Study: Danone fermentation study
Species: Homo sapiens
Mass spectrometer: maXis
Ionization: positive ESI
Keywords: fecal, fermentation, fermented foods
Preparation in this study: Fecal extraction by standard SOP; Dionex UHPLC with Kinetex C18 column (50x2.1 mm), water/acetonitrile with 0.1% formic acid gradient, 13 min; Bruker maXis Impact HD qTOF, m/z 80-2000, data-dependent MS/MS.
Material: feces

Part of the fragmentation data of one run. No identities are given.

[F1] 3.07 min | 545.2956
- above 10% of base peak: 543.2835, 542.7810, 542.2784, 535.2969, 534.7959, 534.2964, 337.1044, 233.0759, 133.0851, 89.0592

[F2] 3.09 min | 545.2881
- above 10% of base peak: 545.2863, 543.2862, 542.7800, 542.2785, 534.7943, 534.2950, 337.1049, 133.0853, 89.0609
- below 10%: 535.3000

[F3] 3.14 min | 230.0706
- above 10% of base peak: 230.0703, 215.0235, 197.0119, 179.0021, 150.0640, 149.0600, 105.0333
- below 10%: 225.0638, 212.0988, 160.9931

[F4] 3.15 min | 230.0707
- above 10% of base peak: 230.0708, 216.0254, 215.0235, 197.0142, 179.0003, 150.0607, 149.0588, 105.0338
- below 10%: 160.9910, 106.0385

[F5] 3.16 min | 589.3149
- above 10% of base peak: 589.3146, 586.8081, 586.3050, 578.8241, 578.3229, 133.0851, 89.0593
- below 10%: 587.3145, 393.2108, 177.1134

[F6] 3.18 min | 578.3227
- above 10% of base peak: 578.3178, 567.3484, 393.2089, 366.1397, 365.1338, 337.1051, 261.1128, 177.1128, 133.0875, 89.0577

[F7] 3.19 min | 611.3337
- above 10% of base peak: 611.3264, 609.3231, 608.8196, 608.3170, 600.8387, 600.3373, 133.0852, 89.0594
- below 10%: 609.8192, 177.1134

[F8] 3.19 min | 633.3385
- above 10% of base peak: 633.3379, 630.8356, 630.3330, 622.3510
- below 10%: 622.8492, 393.2055, 181.0506, 133.0858, 89.0607, 87.0447

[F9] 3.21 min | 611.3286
- above 10% of base peak: 611.3264, 609.3256, 608.8193, 608.3183, 600.8341, 600.3382, 133.0862, 89.0606
- below 10%: 601.3379, 177.1136

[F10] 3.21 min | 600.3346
- above 10% of base peak: 600.3365, 589.8481, 525.2938, 393.2063, 349.1814, 305.1561, 261.1297, 177.1095, 133.0852, 89.0585

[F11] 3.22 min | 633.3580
- above 10% of base peak: 631.3295, 630.8359, 630.3322, 623.3525, 622.8522, 622.3496, 437.2319, 177.1126, 133.0860, 89.0586

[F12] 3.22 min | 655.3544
- above 10% of base peak: 655.3524, 653.3484, 652.8542, 652.3418, 644.8712, 644.3637, 338.1093, 337.1054, 133.0875
- below 10%: 393.2146

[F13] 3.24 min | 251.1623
- above 10% of base peak: 251.1599, 233.1559
- below 10%: 211.1020, 193.1174, 170.0490, 153.0548, 147.1104, 126.9962, 119.0911, 95.0835

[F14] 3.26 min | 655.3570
- above 10% of base peak: 655.3527, 653.3666, 652.8497, 652.3456, 644.8625, 644.3631, 337.1044, 133.0862, 89.0590
- below 10%: 338.1075

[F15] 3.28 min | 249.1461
- above 10% of base peak: 249.1453
- below 10%: 243.1009, 207.1020, 204.0406, 203.0613, 199.1030, 182.0911, 179.0004, 161.1112, 139.0396

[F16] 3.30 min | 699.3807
- above 10% of base peak: 699.3808, 697.4028, 697.3672, 696.8850, 696.3734, 688.3902, 177.1121, 133.0884, 89.0597
- below 10%: 689.3850

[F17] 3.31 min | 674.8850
- above 10% of base peak: 667.3699, 666.8765, 666.3766, 664.3952, 663.8964, 437.2312, 365.1342, 177.1140, 133.0850, 89.0595

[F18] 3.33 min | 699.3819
- above 10% of base peak: 699.3774, 697.3853, 696.8798, 696.3696, 688.8855, 688.3856
- below 10%: 689.3859, 177.1120, 133.0840, 89.0597

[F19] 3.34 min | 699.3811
- above 10% of base peak: 699.3780, 697.3867, 696.8883, 696.3687, 688.8865, 688.3889, 89.0606
- below 10%: 689.3913, 177.1109, 133.0851

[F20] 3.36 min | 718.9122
- above 10% of base peak: 718.9069, 716.4409, 711.4053, 710.9047, 710.4022, 708.4347, 707.9214, 181.0515, 133.0852, 89.0597

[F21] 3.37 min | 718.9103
- above 10% of base peak: 718.9041, 716.4362, 711.3984, 710.9116, 710.4067, 708.4258, 707.9224, 181.0508, 133.0867, 89.0600

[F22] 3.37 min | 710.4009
- above 10% of base peak: 710.4026, 708.4296, 707.9229, 525.2902, 393.2133, 365.1343, 177.1138, 133.0863, 89.0583, 87.0422

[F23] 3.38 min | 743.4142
- above 10% of base peak: 743.4068, 741.4288, 740.9178, 740.3976, 732.9182, 732.4152, 133.0855
- below 10%: 733.4174, 177.1114, 89.0603

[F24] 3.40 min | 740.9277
- above 10% of base peak: 740.9200, 733.4205, 732.9169, 732.4135, 730.9381, 730.4528, 729.9354, 437.2408, 133.0854, 89.0596

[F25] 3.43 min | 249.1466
- above 10% of base peak: 249.1469
- below 10%: 247.0792, 241.0956, 204.1252, 170.0379, 149.1018, 145.0684, 133.0586, 119.0879, 109.1045

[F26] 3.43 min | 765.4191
- above 10% of base peak: 765.4188, 763.4482, 762.9301, 762.4177, 754.9346, 754.4366, 448.3437, 430.3343, 133.0859, 89.0586

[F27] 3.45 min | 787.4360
- above 10% of base peak: 787.4320, 785.4460, 784.9595, 784.4260, 776.9478, 776.4390
- below 10%: 785.8806, 783.2612, 133.0851, 89.0625

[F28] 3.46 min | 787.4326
- above 10% of base peak: 787.4269, 785.4474, 784.9446, 784.3973, 776.4395, 89.0606
- below 10%: 784.2411, 481.2667, 305.1524, 133.0893

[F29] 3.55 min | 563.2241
- above 10% of base peak: 338.1088, 337.1038, 249.1471, 249.1109
- below 10%: 561.2902, 422.1947, 357.1843, 251.1281, 250.1150, 215.0604

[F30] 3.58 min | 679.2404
- above 10% of base peak: 679.2372, 366.1359, 365.1366, 337.1038
- below 10%: 676.3613, 367.2202, 367.1588, 338.1115, 337.1992, 181.0488

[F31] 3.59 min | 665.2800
- above 10% of base peak: 538.2181, 351.2220, 349.2049, 343.1558, 341.1259, 335.1360, 331.1593, 195.1003, 173.0829, 145.0868

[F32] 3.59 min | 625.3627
- above 10% of base peak: 625.3630, 594.3380, 593.3365, 470.2568, 469.2543, 468.2489, 344.1713, 343.1661, 337.1083, 301.1559

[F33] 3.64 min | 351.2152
- above 10% of base peak: 351.2134, 349.1975
- below 10%: 333.2010, 332.2438, 313.1525, 275.1767, 252.1595, 197.0726, 153.0923, 89.0587

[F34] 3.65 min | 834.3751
- above 10% of base peak: 834.3847, 688.8071, 661.2455, 532.2342, 530.1893, 305.1855, 284.1672, 266.1114, 180.1032, 93.0730

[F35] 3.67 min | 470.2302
- above 10% of base peak: 470.2293, 346.1498, 345.1462, 261.1038, 138.0564
- below 10%: 467.2844, 295.1036, 285.1170, 282.1388, 213.1032

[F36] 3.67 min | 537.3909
- above 10% of base peak: 537.3894, 535.2237, 501.3677, 391.3001, 365.1347, 341.1408, 225.1049, 202.1043, 143.0883, 123.0491

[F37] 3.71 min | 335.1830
- above 10% of base peak: 335.1832
- below 10%: 333.1915, 333.1613, 333.1317, 215.0217, 197.0768, 150.0610, 150.0275, 149.0568, 135.1198

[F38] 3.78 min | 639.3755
- above 10% of base peak: 639.3802, 594.3403, 593.3334, 591.3081, 469.2579, 468.2495, 345.1751, 344.1750, 337.1081, 285.1592

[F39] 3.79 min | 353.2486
- above 10% of base peak: 353.2453, 351.2162, 351.1663, 260.2086, 125.1009
- below 10%: 333.1985, 293.0884, 281.0805, 253.1255, 165.1332

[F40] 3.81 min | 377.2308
- above 10% of base peak: 377.2311, 217.1451
- below 10%: 375.2376, 359.2400, 359.2120, 261.1821, 149.0617, 139.0380, 125.0974, 97.1061

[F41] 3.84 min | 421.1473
- above 10% of base peak: 421.1464, 419.2439
- below 10%: 419.1906, 403.2661, 401.1803, 367.2264, 348.1765, 307.1379, 225.1151, 151.0781

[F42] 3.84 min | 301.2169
- above 10% of base peak: 301.2189, 282.1144, 227.1736, 227.1304, 203.1455, 155.1039, 135.1161, 133.0635, 115.0535, 107.0505

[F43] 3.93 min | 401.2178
- above 10% of base peak: 401.2216, 399.3063, 366.2931, 245.1361, 229.1193, 197.0090, 171.1031, 163.0759, 125.0927, 83.0872

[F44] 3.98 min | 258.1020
- above 10% of base peak: 258.1016, 215.0232, 206.0871, 197.0831, 197.0135, 191.0607, 164.0775, 163.0746, 105.0316
- below 10%: 179.0035

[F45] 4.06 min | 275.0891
- above 10% of base peak: 275.0908, 267.1507, 257.1638, 145.1018
- below 10%: 257.1861, 254.1414, 249.0942, 239.1169, 237.0852, 227.1356

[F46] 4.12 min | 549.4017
- above 10% of base peak: 549.4014, 338.1100, 337.1070, 233.0779
- below 10%: 547.3190, 531.3820, 528.2092, 394.2126, 321.2576, 175.1174

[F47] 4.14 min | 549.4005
- above 10% of base peak: 549.4005, 338.1075, 337.1055
- below 10%: 547.3542, 547.3383, 547.2784, 384.3428, 233.0808, 212.0925, 175.1236

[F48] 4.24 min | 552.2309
- above 10% of base peak: 547.2341, 530.2078, 529.2181, 511.2069, 493.1960, 431.2445, 414.2408, 413.2328, 395.2214, 337.1002

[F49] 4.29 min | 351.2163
- above 10% of base peak: 351.2136, 349.1957
- below 10%: 285.1809, 228.1758, 181.0649, 176.1501, 151.0894, 148.0803, 107.0863, 81.0688

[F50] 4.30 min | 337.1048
- above 10% of base peak: 337.1051
- below 10%: 335.1784, 237.0688, 226.1547, 167.1060, 166.1335, 125.0459

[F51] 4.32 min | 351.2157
- above 10% of base peak: 351.2140, 349.1968
- below 10%: 333.1680, 299.1909, 277.1176, 189.1718, 184.1007, 164.1077, 155.1041, 123.1144

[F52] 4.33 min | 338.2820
- above 10% of base peak: 338.2808, 226.1553
- below 10%: 296.6740, 273.0038, 237.1511, 161.0930, 142.0881, 131.0954, 125.1082, 120.0877

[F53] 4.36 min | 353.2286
- above 10% of base peak: 353.2318, 351.2131, 335.2298, 326.6791, 317.2200, 91.0563
- below 10%: 335.1447, 315.1545, 289.2750, 105.0343

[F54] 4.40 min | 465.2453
- above 10% of base peak: 465.2504, 463.2946, 143.1062
- below 10%: 463.2383, 371.1802, 322.2130, 275.1010, 249.1370, 249.1103, 231.0629

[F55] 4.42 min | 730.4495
- above 10% of base peak: 730.4522, 606.3756, 605.3668, 480.2904
- below 10%: 728.4348, 605.3191, 481.2837, 479.2746, 478.2494, 407.1301

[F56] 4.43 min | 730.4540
- above 10% of base peak: 730.4542, 728.4417, 605.3739, 480.2822, 313.1942
- below 10%: 727.4194, 606.3852, 478.2698, 438.2773, 343.1667

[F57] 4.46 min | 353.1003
- above 10% of base peak: 353.0969, 351.2142
- below 10%: 351.1738, 335.1816, 317.1860, 301.2159, 300.8830, 159.1154, 139.0761, 123.0867

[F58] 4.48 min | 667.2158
- above 10% of base peak: 664.3129, 369.1106, 359.2232, 353.2316, 353.0987, 351.1820, 338.1099, 337.1049, 335.1861, 180.1065

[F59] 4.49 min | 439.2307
- above 10% of base peak: 439.2332, 437.2984, 437.2488, 405.2731
- below 10%: 437.3490, 421.1978, 399.0760, 285.1441, 245.1508, 229.1341

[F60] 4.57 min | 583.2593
- above 10% of base peak: 583.2551, 298.1263, 297.1223, 269.1296, 267.1540
- below 10%: 580.3424, 407.1959, 365.1358, 269.1785, 209.1130

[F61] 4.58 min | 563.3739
- above 10% of base peak: 563.3763
- below 10%: 561.3277, 561.1974, 338.1024, 337.1103, 324.1886, 307.1942, 223.1457, 122.1099, 121.0610

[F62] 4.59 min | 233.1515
- above 10% of base peak: 233.1518, 223.1350, 215.0248, 209.0586, 197.0157, 184.0286, 181.0380, 175.1145, 170.0784, 74.9309

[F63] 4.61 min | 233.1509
- above 10% of base peak: 233.1514, 215.0175, 212.1066, 209.0608, 203.0048, 194.1110, 156.0204, 121.0290, 105.0319, 95.0853

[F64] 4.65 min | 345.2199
- above 10% of base peak: 286.2061, 285.1966, 284.2043, 219.0761, 185.0749, 184.0764, 164.0773, 163.0754, 146.0589, 105.0363

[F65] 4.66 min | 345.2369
- above 10% of base peak: 345.2380, 285.1980, 284.2048, 163.0754, 105.0332
- below 10%: 286.2100, 219.0793, 184.0750, 164.0774, 146.0619

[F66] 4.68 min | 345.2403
- above 10% of base peak: 345.2385, 164.0795, 163.0759, 105.0340
- below 10%: 285.1939, 283.1519, 240.2285, 235.0915, 185.0703, 162.0583

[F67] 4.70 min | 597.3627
- above 10% of base peak: 597.3563, 595.3350, 305.1852, 181.1060, 180.1023
- below 10%: 594.3257, 365.1444, 349.1992, 175.1104, 105.0367

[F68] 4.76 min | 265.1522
- above 10% of base peak: 261.1112, 254.1436, 253.2437, 245.1218, 224.1279, 193.0960, 181.1252, 165.1298, 147.1226, 81.0704

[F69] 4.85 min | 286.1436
- above 10% of base peak: 286.1457, 267.1933, 202.0595, 201.0558, 135.0444, 119.0858, 115.0536
- below 10%: 231.0882, 179.1786, 133.1002

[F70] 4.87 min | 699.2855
- above 10% of base peak: 699.2850, 563.2645, 562.2557, 503.2425
- below 10%: 697.3407, 564.2761, 517.2748, 504.2426, 444.2315, 431.2242

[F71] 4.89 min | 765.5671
- above 10% of base peak: 391.2835, 375.2916, 373.2735, 358.2823, 357.2783, 355.2660, 337.2520
- below 10%: 356.2686, 339.2666, 161.1333

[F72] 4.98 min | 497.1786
- above 10% of base peak: 497.1815, 495.2891, 494.7689, 494.2491, 463.3661, 447.2421, 381.0941, 373.2790, 331.7394, 277.0758

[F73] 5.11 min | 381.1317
- above 10% of base peak: 381.1367, 379.2576, 363.2845, 177.9001
- below 10%: 360.0967, 324.1939, 219.2122, 213.0416, 209.1374, 203.9653

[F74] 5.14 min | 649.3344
- above 10% of base peak: 338.1103, 337.1044, 335.2174
- below 10%: 339.1120, 337.2343, 336.2195

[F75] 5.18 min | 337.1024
- above 10% of base peak: 337.1042, 335.2191
- below 10%: 335.1346, 334.2256, 321.7602, 294.2180, 277.2249, 269.8909, 159.1133, 139.1138

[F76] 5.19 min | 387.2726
- above 10% of base peak: 387.2712
- below 10%: 385.2946, 385.1994, 367.2453, 326.8930, 293.2046, 230.1317, 225.1452, 220.0848, 151.1111

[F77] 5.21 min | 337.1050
- above 10% of base peak: 337.1049, 335.2175

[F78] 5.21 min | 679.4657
- above 10% of base peak: 679.4617, 366.1394, 365.1358, 338.1072, 337.1045
- below 10%: 677.4313, 367.1423, 365.1939, 335.2240, 121.8697

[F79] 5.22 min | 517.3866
- above 10% of base peak: 517.3824, 515.2933, 514.3178, 264.2643, 193.1617, 147.1144
- below 10%: 444.6841, 251.0785, 160.1137, 143.1044

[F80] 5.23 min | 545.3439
- above 10% of base peak: 543.3397, 338.1086, 337.1052, 335.2234, 233.0768
- below 10%: 337.2304, 211.1307, 177.1139, 143.1060, 136.0853

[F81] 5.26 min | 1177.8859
- above 10% of base peak: 786.5978, 785.5945, 375.2907, 358.2828, 357.2797
- below 10%: 787.6010, 376.2936, 359.2858, 339.2693, 215.1801

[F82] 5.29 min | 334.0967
- above 10% of base peak: 334.0977, 150.0634, 149.0597, 105.0337
- below 10%: 215.0235, 197.0121

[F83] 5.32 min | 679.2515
- above 10% of base peak: 366.1385, 365.1363, 337.1045
- below 10%: 677.4390, 676.4668, 367.1418, 338.1065, 334.0978

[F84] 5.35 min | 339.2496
- above 10% of base peak: 339.2494, 337.1049

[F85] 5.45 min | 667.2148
- above 10% of base peak: 338.1061, 337.2362, 337.1041
- below 10%: 665.3523, 664.3400, 373.2310, 353.0997, 340.2575, 339.2498, 233.0793

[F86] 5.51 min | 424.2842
- above 10% of base peak: 424.2857, 270.2728, 253.2769, 252.2674, 232.1229, 227.0589, 185.1646, 175.1505, 152.9943, 89.0587

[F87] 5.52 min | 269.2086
- above 10% of base peak: 269.2083
- below 10%: 256.1494, 251.1996, 217.1580, 215.1845, 203.0326, 137.1005, 132.0901, 105.0334, 95.0853

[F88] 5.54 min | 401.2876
- above 10% of base peak: 401.2875
- below 10%: 399.3233, 399.3046, 385.2769, 383.3316, 307.1647, 255.2029, 201.9566, 164.0823, 81.0709

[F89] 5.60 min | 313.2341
- above 10% of base peak: 313.2357, 149.0589
- below 10%: 296.2942, 295.2288, 293.2104, 259.2078, 151.1042, 150.0624, 149.0970, 105.0326

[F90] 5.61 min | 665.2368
- above 10% of base peak: 352.1225, 351.1209, 338.1092, 337.1028
- below 10%: 663.4172, 663.3381, 487.3000, 365.1532, 353.1299, 271.1524

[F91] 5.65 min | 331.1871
- above 10% of base peak: 331.1920, 149.0596
- below 10%: 329.2105, 315.1204, 239.2311, 171.1255, 150.0618, 135.0376, 105.0341, 85.0884

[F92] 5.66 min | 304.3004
- above 10% of base peak: 304.3023, 212.2401
- below 10%: 247.1716, 228.9747, 213.2399, 189.1658, 173.1305, 145.1018, 121.0954, 91.0506

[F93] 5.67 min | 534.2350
- above 10% of base peak: 534.2341, 531.3661, 307.1180, 193.0852, 150.0618, 149.0603
- below 10%: 531.2952, 351.1481, 347.1093, 105.0326

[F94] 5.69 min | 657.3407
- above 10% of base peak: 345.1808, 344.2277, 343.2253, 338.1105, 337.1046
- below 10%: 345.2289, 337.0559, 335.2193, 313.2348, 303.2343

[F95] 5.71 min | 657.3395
- above 10% of base peak: 344.2266, 343.2246, 337.1055
- below 10%: 345.2304, 338.1082, 303.2296

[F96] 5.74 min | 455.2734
- above 10% of base peak: 436.2732, 382.2466, 315.2740, 314.2774, 313.2759, 282.2805, 229.0482, 216.0633, 173.0215, 155.0103

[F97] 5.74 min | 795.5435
- above 10% of base peak: 795.5436, 793.4556, 337.1028, 184.0734
- below 10%: 792.4456, 502.2741, 497.0828, 494.3859, 267.1616, 225.0554

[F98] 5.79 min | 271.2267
- above 10% of base peak: 254.2434, 226.2271, 225.2244, 161.1306, 131.0855, 129.0906, 121.0995, 115.0803, 107.0870, 84.0889

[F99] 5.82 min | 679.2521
- above 10% of base peak: 366.1407, 365.1363, 338.1100, 337.1050
- below 10%: 367.1400, 339.1098

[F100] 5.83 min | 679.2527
- above 10% of base peak: 366.1384, 365.1360, 338.1083, 337.1053
- below 10%: 367.1414, 339.1147

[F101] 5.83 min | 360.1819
- above 10% of base peak: 164.0779, 163.0754, 105.0346
- below 10%: 299.1715, 269.2516, 105.0133

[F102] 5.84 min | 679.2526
- above 10% of base peak: 366.1405, 365.1368, 338.1086, 337.1051
- below 10%: 367.1469, 339.1089

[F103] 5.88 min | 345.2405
- above 10% of base peak: 345.2379, 164.0767, 163.0750, 105.0327
- below 10%: 329.2048, 309.2032, 171.1089, 147.1197, 135.0288, 112.1182

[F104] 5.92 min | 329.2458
- above 10% of base peak: 329.2467, 327.2497, 149.0589, 81.0688
- below 10%: 312.8552, 279.1946, 275.2068, 175.1224, 163.1660, 127.1103

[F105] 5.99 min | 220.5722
- above 10% of base peak: 218.0732, 215.0232, 209.0651, 197.0103, 179.0016, 163.0751, 106.8764, 105.0320
- below 10%: 105.1290, 95.0524

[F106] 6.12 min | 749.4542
- above 10% of base peak: 749.4503, 747.4750, 746.9711
- below 10%: 359.2960, 291.2331, 265.1652, 221.1391, 177.1113, 133.0860, 89.0607

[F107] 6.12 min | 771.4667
- above 10% of base peak: 771.4621, 769.4898, 768.9871
- below 10%: 767.5146, 760.9799, 760.4725, 247.2072, 221.1420, 133.0867, 89.0575

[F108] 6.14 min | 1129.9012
- above 10% of base peak: 754.6096, 753.6027, 360.2985, 359.2950, 341.2847
- below 10%: 735.5935, 323.2749, 263.2004, 249.1861, 195.1387

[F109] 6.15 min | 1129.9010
- above 10% of base peak: 754.6059, 753.6031, 360.2978, 359.2948, 341.2844
- below 10%: 755.6094, 735.5903, 323.2721, 249.1855, 195.1379

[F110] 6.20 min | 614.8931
- above 10% of base peak: 614.8904, 606.8889, 606.3827, 337.1039, 319.2242, 265.1646, 221.1368, 177.1168, 133.0867, 89.0609

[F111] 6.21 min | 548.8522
- above 10% of base peak: 548.8516, 547.3279, 546.3658, 540.8431, 540.3484, 477.2660, 337.1028, 177.1118, 121.0633, 89.0588

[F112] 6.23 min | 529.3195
- above 10% of base peak: 529.3170, 527.3440, 518.3219, 341.3024, 233.0774, 133.0870, 89.0594
- below 10%: 518.8432, 319.2214, 168.1087

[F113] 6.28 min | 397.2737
- above 10% of base peak: 395.2776, 395.2439, 382.3300, 379.3315, 372.7206, 298.2469, 283.2501, 279.2255, 194.1170, 145.1010

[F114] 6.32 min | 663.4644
- above 10% of base peak: 663.4644, 661.4503, 365.1366, 184.0734
- below 10%: 661.8984, 366.1399, 321.2364, 320.2306, 319.2239, 181.0508

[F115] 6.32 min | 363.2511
- above 10% of base peak: 363.2495, 243.0936, 164.0776, 163.0758
- below 10%: 348.2557, 311.0703, 241.2107, 213.2189, 209.1466, 97.0984

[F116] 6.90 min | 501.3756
- above 10% of base peak: 501.3779, 499.3783
- below 10%: 491.5586, 485.3842, 457.3537, 404.8598, 318.1466, 242.1959, 210.1161, 133.0234

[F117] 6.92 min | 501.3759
- above 10% of base peak: 501.3767, 499.3781
- below 10%: 499.3055, 486.3586, 482.3929, 457.3459, 395.2364, 170.9472, 133.0900, 116.0706

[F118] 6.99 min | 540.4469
- above 10% of base peak: 540.4511, 537.3678, 524.4282, 523.4216, 327.2064, 285.2819, 177.1118, 133.0847, 99.1182, 89.0614
